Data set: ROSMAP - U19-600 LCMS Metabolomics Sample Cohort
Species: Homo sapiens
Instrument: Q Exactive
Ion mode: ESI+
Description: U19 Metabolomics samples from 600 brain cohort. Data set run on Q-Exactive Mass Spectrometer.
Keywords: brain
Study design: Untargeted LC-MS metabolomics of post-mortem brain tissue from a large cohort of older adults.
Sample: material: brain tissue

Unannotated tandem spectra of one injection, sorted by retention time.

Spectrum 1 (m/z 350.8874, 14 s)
# peak_mz  height (%)
70.066  12
80.948  100
90.977  87
96.922  16
112.896  17
114.893  22
148.034  20
158.964  24
169.985  46
199.990  12
207.014  12
214.006  94
215.964  61
216.014  32
216.922  12
230.050  20
281.993  25
283.951  15

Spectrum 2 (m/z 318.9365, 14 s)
# peak_mz  height (%)
70.066  6
80.948  35
82.945  7
112.896  24
114.893  7
136.048  5
138.906  6
140.959  5
156.077  7
191.040  15
192.014  5
198.974  7
203.052  100
204.055  5
214.006  5
245.953  14
260.026  8
302.134  11

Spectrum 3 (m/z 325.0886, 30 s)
# peak_mz  height (%)
55.911  4
81.010  5
88.955  5
97.029  5
120.081  7
127.962  6
146.894  6
182.080  6
194.092  16
194.103  16
289.236  5
293.808  5
325.088  100

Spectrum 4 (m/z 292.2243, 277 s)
# peak_mz  height (%)
67.055  4
71.086  5
81.070  6
93.070  7
119.086  6
131.893  5
151.112  10
245.145  5
269.013  4
275.200  7
292.224  100

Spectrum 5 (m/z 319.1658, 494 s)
# peak_mz  height (%)
90.977  2
182.894  1
184.889  19
213.113  1
237.113  1
252.876  2
278.139  1
319.166  100

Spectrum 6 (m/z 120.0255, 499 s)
# peak_mz  height (%)
55.954  29
58.066  66
59.069  69
59.074  58
60.077  74
61.886  34
62.930  66
66.942  33
78.038  72
79.022  100
90.970  37
113.964  85
117.960  55

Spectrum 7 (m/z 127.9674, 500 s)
# peak_mz  height (%)
59.061  4
59.931  7
77.002  13
82.066  6
84.010  8
84.045  5
85.007  53
86.007  100
86.941  6
94.012  6
95.012  10
98.014  11
104.952  7
111.968  55
112.967  30
116.972  5
118.035  5
118.967  7

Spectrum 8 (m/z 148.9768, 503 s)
# peak_mz  height (%)
67.935  17
68.983  7
82.014  18
86.993  16
87.004  14
88.005  25
97.010  12
100.025  52
105.003  19
110.009  25
113.964  8
115.964  8
118.035  7
126.972  17
128.019  100
133.974  5
140.951  10
146.030  7

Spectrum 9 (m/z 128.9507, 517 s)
# peak_mz  height (%)
77.999  17
86.007  6
87.004  100
96.010  8
111.968  4
113.964  60
